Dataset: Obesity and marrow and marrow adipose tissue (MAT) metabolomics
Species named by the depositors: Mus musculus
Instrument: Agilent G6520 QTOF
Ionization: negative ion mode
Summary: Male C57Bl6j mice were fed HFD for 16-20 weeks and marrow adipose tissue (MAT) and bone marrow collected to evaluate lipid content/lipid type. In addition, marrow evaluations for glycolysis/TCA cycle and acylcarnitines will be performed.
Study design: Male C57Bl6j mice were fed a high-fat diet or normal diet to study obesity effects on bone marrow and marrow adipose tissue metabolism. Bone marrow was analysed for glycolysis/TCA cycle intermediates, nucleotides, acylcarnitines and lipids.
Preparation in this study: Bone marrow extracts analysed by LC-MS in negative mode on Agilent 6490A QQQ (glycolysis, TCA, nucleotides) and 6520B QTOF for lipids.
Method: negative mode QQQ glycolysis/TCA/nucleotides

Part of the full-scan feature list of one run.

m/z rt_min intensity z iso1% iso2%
572.480 1.51 3.6e3 1 42 46
409.236 1.66 1.7e4 1 23 4
435.251 1.66 7.7e3 1 26 -
433.238 1.66 5.4e3 1 24 -
494.323 1.66 4.0e3 - - -
437.267 1.68 6.4e3 1 27 -
530.302 1.79 1.0e5 1 26 34
556.323 1.79 4.1e4 1 28 -
582.376 1.79 3.7e4 1 32 -
558.331 1.79 3.4e4 1 30 31
584.365 1.79 5.9e3 - - -
508.340 1.79 4.1e3 - - -
554.344 1.81 1.5e5 1 27 -
578.342 1.81 3.4e4 1 34 -
580.356 1.81 2.6e4 1 33 -
480.310 1.81 1.7e4 - - -
602.344 1.81 8.6e3 1 38 -
737.535 1.86 5.7e3 1 50 47
792.533 1.88 1.6e4 1 50 87
761.580 1.88 5.1e3 1 60 27
816.566 1.89 1.7e4 1 52 59
820.563 1.89 7.5e3 1 48 -
59.014 1.89 6.5e3 - - -
742.540 1.89 3.4e3 1 47 -
844.594 1.91 6.3e3 1 57 41
840.571 1.93 6.7e3 1 51 67
572.480 1.93 6.3e3 1 38 46
596.524 1.93 3.4e3 1 36 23
281.248 1.94 2.9e4 1 22 -
279.233 1.94 1.8e4 1 21 -
336.327 1.94 1.6e4 1 24 -
242.176 1.94 9.2e3 1 16 -
461.363 1.94 7.9e3 1 33 12
684.603 1.94 5.3e3 - - -
253.217 1.94 4.5e3 1 16 -
536.505 1.94 4.4e3 1 42 25
682.592 1.94 4.3e3 1 46 -
303.232 1.94 3.3e3 - - -
822.567 1.94 3.3e3 1 46 -
255.233 1.96 2.8e4 1 17 3
429.374 1.96 1.5e4 1 35 -
163.061 1.96 1.3e4 1 9 -
157.123 1.96 7.3e3 1 13 -
656.572 1.96 3.4e3 1 48 44
283.264 1.98 1.5e4 1 19 -
223.082 2.01 1.1e4 - - -
566.348 2.01 7.1e3 - - -
481.311 2.01 4.7e3 - - -
528.299 2.01 3.7e3 1 38 -
112.051 2.03 8.7e3 - - -
242.080 2.03 4.7e3 - - -
506.324 2.03 3.4e3 - - -
504.309 2.04 5.6e3 - - -
292.072 2.06 4.8e3 - - -
113.025 2.09 1.2e4 1 10 -
367.107 2.09 3.5e3 - - -
540.334 2.11 4.0e3 - - -
143.035 2.11 3.7e3 - - -
89.024 2.17 4.7e3 - - -
684.602 2.17 4.2e3 - - -
682.591 2.19 3.3e3 1 48 -
395.166 2.21 3.9e3 - - -
215.033 2.22 9.9e5 1 7 34
397.178 2.24 1.3e4 1 23 39
281.044 2.24 1.2e4 1 13 -
279.039 2.26 2.6e4 1 12 -
218.034 2.26 2.3e4 1 25 -
293.056 2.26 4.0e3 - - -
199.038 2.29 1.5e4 1 8 32
794.543 2.32 1.1e4 1 43 23
793.544 2.32 7.6e3 - - -
820.563 2.32 5.6e3 1 44 34
264.162 2.32 5.0e3 1 18 -
530.304 2.34 1.8e5 1 26 35
558.331 2.34 5.5e4 1 30 30
737.537 2.34 8.4e3 - - -
528.298 2.34 6.9e3 1 34 -
554.343 2.36 2.3e5 1 28 -
722.514 2.36 5.2e4 1 48 -
750.545 2.36 5.2e4 1 44 20
748.530 2.36 4.8e4 1 46 -
582.377 2.36 4.8e4 1 31 15
580.355 2.36 4.2e4 - - -
766.541 2.36 3.2e4 1 44 19
738.516 2.36 2.4e4 - - -
746.515 2.36 2.1e4 1 54 -
724.528 2.36 1.9e4 1 40 -
762.513 2.36 1.9e4 1 43 -
764.526 2.36 1.9e4 1 44 -
742.541 2.36 1.8e4 1 46 22
602.345 2.36 1.6e4 1 34 -
435.252 2.36 1.4e4 1 25 -
726.545 2.36 1.3e4 1 40 25
714.510 2.36 1.2e4 1 46 -
740.526 2.36 1.2e4 1 43 -
698.515 2.36 1.2e4 1 52 -
774.545 2.36 1.1e4 1 51 -
437.269 2.36 9.0e3 1 23 -
772.532 2.36 7.9e3 1 48 -
790.541 2.36 7.6e3 1 54 -
506.326 2.36 6.6e3 1 31 -
776.558 2.36 6.1e3 1 53 62
736.527 2.36 5.2e3 - - -
700.528 2.36 5.2e3 1 37 21
716.524 2.36 5.2e3 1 39 -
594.373 2.36 4.1e3 - - -
788.528 2.36 3.7e3 1 52 -
782.538 2.36 3.4e3 1 50 -
409.237 2.37 3.2e4 1 22 3
566.349 2.37 1.8e4 1 29 -
504.309 2.37 1.1e4 1 29 -
433.237 2.37 9.5e3 1 26 -
509.335 2.37 9.4e3 1 34 -
540.337 2.37 9.1e3 1 34 30
498.931 2.37 8.6e3 1 10 -
508.342 2.37 8.5e3 - - -
494.327 2.37 7.2e3 - - -
495.319 2.37 7.0e3 1 37 -
568.362 2.37 5.4e3 1 37 -
590.347 2.37 5.3e3 1 43 -
468.250 2.37 3.6e3 1 27 -
489.279 2.44 8.1e3 - - -
473.284 2.46 9.7e3 1 33 -
507.349 2.47 5.6e3 - - -
465.306 2.49 2.5e5 1 29 9
421.228 2.49 1.1e5 1 22 8
464.315 2.49 2.7e4 - - -
493.337 2.49 1.3e4 1 42 -
505.335 2.49 7.1e3 - - -
474.361 2.49 4.1e3 1 30 -
337.206 2.49 4.1e3 - - -
528.309 2.51 4.5e3 1 41 -
307.195 2.51 4.4e3 - - -
506.334 2.51 4.1e3 - - -
480.311 2.52 9.7e4 1 26 6
462.300 2.52 1.7e4 1 31 -
526.293 2.52 1.4e4 1 31 -
524.279 2.54 4.2e4 1 29 -
293.179 2.54 1.7e4 1 19 7
353.204 2.54 3.7e3 1 23 -
500.279 2.56 9.8e4 1 28 13
478.295 2.56 7.8e4 - - -
436.284 2.56 2.9e4 1 26 -
395.389 2.56 8.3e3 1 25 -
309.175 2.56 5.2e3 - - -
476.280 2.57 1.3e5 1 25 -
452.279 2.57 7.3e4 1 24 5
279.039 2.57 1.6e4 1 13 -
366.901 2.57 8.0e3 1 14 109
438.299 2.57 6.4e3 1 27 -
279.162 2.57 5.2e3 - - -
536.248 2.57 3.9e3 - - -
367.106 2.59 3.1e4 1 16 -
339.200 2.59 1.7e4 1 24 9
367.358 2.59 1.3e4 1 28 -
381.373 2.59 8.9e3 1 28 -
393.374 2.59 6.2e3 1 31 -
498.265 2.59 5.1e3 - - -
391.358 2.59 5.0e3 - - -
437.363 2.59 4.5e3 - - -
534.241 2.59 4.5e3 1 30 -
474.265 2.59 3.9e3 1 30 -
265.148 2.61 3.0e4 1 14 6
248.973 2.61 8.3e3 - - -
366.109 2.61 8.1e3 - - -
112.051 2.61 7.5e3 - - -
391.356 2.61 5.3e3 - - -
379.357 2.61 4.0e3 1 29 -
325.185 2.62 1.4e5 1 20 -
355.290 2.62 3.6e3 1 22 -
435.363 2.62 3.5e3 - - -
353.343 2.64 1.1e4 1 29 -
365.343 2.64 9.8e3 1 30 -
311.169 2.66 1.3e5 1 19 6
339.327 2.66 9.3e3 1 29 -
555.462 2.66 6.6e3 1 42 -
382.956 2.66 3.8e3 - - -
388.253 2.66 3.6e3 - - -
885.553 2.67 2.4e4 1 50 25
491.286 2.67 3.8e3 1 42 -
337.312 2.69 6.9e3 1 24 -
423.383 2.69 5.2e3 1 34 -
351.327 2.69 3.9e3 1 25 -
411.384 2.71 1.1e4 1 32 -
421.369 2.71 5.4e3 1 31 -
275.169 2.71 3.4e3 - - -
297.154 2.72 3.6e4 1 19 7
311.295 2.72 2.6e4 1 22 -
223.083 2.72 6.3e3 1 11 -
409.369 2.72 6.1e3 1 33 -
333.278 2.76 4.5e3 - - -
309.281 2.77 5.5e4 1 23 -
331.265 2.77 4.1e4 1 23 -
861.552 2.77 1.1e4 1 55 27
297.276 2.77 9.0e3 1 25 -
857.522 2.77 5.9e3 1 53 -
441.395 2.77 5.5e3 1 35 -
244.908 2.77 5.0e3 - - -
859.535 2.77 3.9e3 1 42 -
327.234 2.79 1.3e5 1 25 -
329.249 2.79 6.7e4 1 26 -
299.260 2.79 7.6e3 1 21 -
246.906 2.79 4.2e3 - - -
507.301 2.79 3.8e3 1 51 -
229.054 2.81 2.3e4 1 13 -
427.218 2.81 7.3e3 1 26 -
835.535 2.81 6.5e3 1 47 16
439.380 2.81 4.4e3 1 34 -
283.265 2.82 1.8e6 1 20 2
307.265 2.82 5.0e4 1 22 -
395.191 2.82 2.6e4 1 24 -
295.264 2.82 1.5e4 1 24 -
833.522 2.82 8.3e3 1 50 -
447.336 2.82 6.9e3 1 24 -
305.249 2.84 1.1e5 1 21 -
303.234 2.85 5.6e5 1 21 -
240.914 2.85 9.1e3 - - -
242.910 2.85 6.2e3 - - -
445.319 2.87 1.4e4 1 28 -
339.210 2.87 9.9e3 1 25 -
341.214 2.87 5.0e3 - - -
281.250 2.89 4.9e6 1 21 -
269.249 2.89 7.0e4 1 19 -
461.314 2.89 1.0e4 1 29 -
483.298 2.89 1.0e4 1 31 -
605.409 2.90 1.1e4 1 46 31
366.110 2.90 1.1e4 - - -
227.039 2.90 4.3e3 1 18 -
301.218 2.92 4.6e4 1 23 -
271.230 2.92 2.0e4 1 22 -
443.303 2.92 8.7e3 1 31 -
243.057 2.92 6.1e3 - - -
279.234 2.94 3.6e6 1 20 -
367.160 2.94 7.4e5 1 21 -
213.023 2.94 2.2e4 1 12 -
591.392 2.94 2.1e4 1 39 9
419.303 2.94 1.3e4 1 28 -
459.297 2.94 9.6e3 1 30 -
425.119 2.94 4.6e3 1 25 -
315.211 2.94 3.3e3 - - -
255.234 2.95 4.0e6 1 18 2
369.174 2.95 3.4e5 1 21 6
267.234 2.95 3.9e4 1 20 -
201.023 2.95 1.2e4 1 10 -
230.998 2.95 1.1e4 1 11 54
421.062 2.95 8.3e3 1 22 -
277.218 2.97 3.1e5 1 19 -
275.202 2.97 6.2e3 1 27 -
509.292 2.97 5.7e3 1 32 -
351.222 2.97 5.2e3 1 25 -
427.130 2.97 4.6e3 - - -
435.300 2.97 3.8e3 1 30 -
199.008 2.99 2.7e4 1 9 -
577.376 2.99 7.3e3 1 42 -
579.391 2.99 3.5e3 1 38 -
507.279 2.99 3.4e3 - - -
253.218 3.00 7.0e5 1 17 -
130.087 3.00 5.9e4 1 8 -
241.218 3.00 5.3e4 1 17 3
297.245 3.00 4.2e4 1 21 -
251.202 3.00 1.4e4 1 21 -
249.186 3.00 6.4e3 1 24 -
347.259 3.00 5.5e3 1 26 -
119.045 3.00 5.0e3 - - -
239.201 3.00 3.6e3 1 20 -
343.229 3.02 3.4e4 1 24 -
345.244 3.02 1.6e4 1 24 -
285.127 3.02 4.2e3 - - -
187.008 3.05 7.7e5 1 8 5
227.202 3.05 2.9e5 1 15 2
107.050 3.05 3.2e4 1 10 -
319.229 3.07 1.4e5 1 22 -
397.207 3.07 6.0e4 1 26 -
321.243 3.07 2.0e4 1 21 10
357.209 3.07 5.1e3 1 25 -
499.295 3.07 3.3e3 - - -
399.219 3.09 1.4e4 1 24 11
225.186 3.10 3.2e4 1 16 -
355.205 3.10 1.1e4 1 27 -
245.049 3.14 2.9e4 1 13 -
223.171 3.14 7.9e3 1 16 -
299.257 3.14 5.1e3 1 27 -
277.146 3.15 6.8e6 1 19 3
134.037 3.15 3.7e4 1 18 -
127.113 3.15 2.0e4 1 14 -
121.029 3.15 1.7e4 1 11 -
147.009 3.15 1.2e4 1 10 -
317.213 3.15 1.1e4 1 23 -
351.078 3.15 7.0e3 1 26 45
593.255 3.15 5.4e3 1 35 -
213.186 3.15 3.9e3 - - -
457.210 3.17 2.6e5 1 24 5
172.991 3.17 1.7e5 1 8 5
311.224 3.17 8.3e4 1 20 4
233.155 3.17 4.3e4 1 19 3
335.104 3.17 2.4e4 1 22 35
577.281 3.17 1.9e4 1 40 9
534.249 3.17 1.3e4 1 30 8
295.229 3.19 9.6e4 1 20 -
203.002 3.19 2.7e4 1 10 6
438.251 3.19 8.4e3 1 30 -
205.160 3.19 7.4e3 1 18 -
331.205 3.19 7.4e3 1 23 -
347.201 3.19 6.7e3 1 31 -
561.381 3.19 5.8e3 1 42 -
230.014 3.19 4.1e3 - - -
199.171 3.20 5.2e4 1 13 -
293.212 3.22 1.0e4 - - -
350.029 3.24 4.5e3 - - -
371.188 3.25 1.3e4 1 26 -
197.155 3.25 9.2e3 1 16 -
359.150 3.25 5.5e3 - - -
411.187 3.25 3.3e3 1 32 -
383.155 3.27 3.7e4 1 24 -
263.130 3.27 5.2e3 1 23 -
195.139 3.29 3.7e3 - - -
385.170 3.30 9.2e3 - - -
359.223 3.34 1.1e4 - - -
188.987 3.35 8.6e4 1 9 6
109.029 3.35 1.0e4 - - -
310.150 3.35 9.4e3 - - -
243.065 3.35 8.6e3 - - -
89.024 3.35 5.3e3 - - -
361.237 3.35 5.2e3 1 28 -
85.030 3.35 3.5e3 - - -
413.202 3.37 4.6e4 1 26 16
378.101 3.37 3.4e3 - - -
179.056 3.39 1.6e4 - - -
296.135 3.39 7.0e3 1 18 7
315.254 3.39 5.1e3 1 27 -
337.237 3.39 3.4e3 - - -
335.223 3.42 2.7e4 1 22 -
171.139 3.42 1.7e4 1 12 -
351.219 3.42 1.6e4 1 23 -
325.202 3.42 1.2e4 1 22 -
353.233 3.42 4.7e3 - - -
143.035 3.42 4.1e3 - - -
375.217 3.42 3.9e3 - - -
205.124 3.44 5.3e3 1 19 -
193.123 3.44 5.0e3 1 18 -
119.036 3.44 3.6e3 - - -
161.133 3.44 3.3e3 - - -
599.321 3.45 4.1e4 1 30 8
204.981 3.45 1.0e4 1 11 -
188.004 3.45 8.8e3 - - -
113.024 3.47 1.3e4 - - -
415.321 3.47 6.5e3 1 36 -
481.282 3.47 6.4e3 1 36 -
397.222 3.47 5.6e3 1 24 -
59.014 3.47 4.4e3 - - -
487.325 3.47 3.5e3 1 37 -
173.987 3.48 1.7e4 - - -
333.207 3.48 6.8e3 1 26 -
361.229 3.48 3.6e3 - - -
367.107 3.52 8.8e4 1 14 -
366.109 3.52 2.1e4 - - -
169.123 3.52 8.7e3 1 12 -
183.138 3.52 4.4e3 - - -
153.022 3.52 3.5e3 - - -
187.132 3.52 3.4e3 - - -
598.309 3.52 3.4e3 - - -
226.018 3.53 8.6e3 - - -
157.122 3.55 5.4e3 1 13 -
597.305 3.57 1.1e4 - - -
124.992 3.57 1.1e4 1 4 8
146.082 3.57 9.6e3 - - -
369.115 3.57 4.8e3 - - -
429.301 3.57 3.7e3 - - -
619.290 3.58 2.6e4 1 33 22
196.074 3.58 4.0e3 - - -
344.135 3.60 1.1e4 1 19 5
571.290 3.60 7.8e3 1 30 -
293.140 3.60 5.5e3 - - -
352.086 3.60 5.2e3 - - -
595.291 3.62 1.5e4 1 32 -
221.084 3.62 4.8e3 - - -
247.097 3.65 3.6e3 1 17 -
498.290 3.67 1.5e4 - - -
165.088 3.67 1.3e4 1 13 -
294.074 3.67 6.9e3 1 16 -
381.158 3.67 5.2e3 1 24 -
241.087 3.70 6.9e3 - - -
143.107 3.70 6.3e3 - - -
164.071 3.75 4.5e4 - - -
129.055 3.75 3.2e4 - - -
329.234 3.75 2.6e4 - - -
449.255 3.75 1.7e4 1 30 10
383.149 3.75 5.5e3 1 29 -
212.002 3.77 8.4e4 1 11 6
230.013 3.77 3.4e4 1 12 -
207.067 3.78 1.1e4 1 14 -
330.237 3.80 5.2e3 - - -
385.171 3.82 1.1e4 1 26 -
365.208 3.82 7.9e3 1 22 -
387.185 3.85 6.2e3 1 24 -
204.085 3.88 7.8e3 - - -
519.225 3.92 7.5e3 1 31 -
261.043 3.92 3.7e3 1 22 32
203.082 3.93 6.0e4 - - -
116.071 3.93 5.8e4 1 7 -
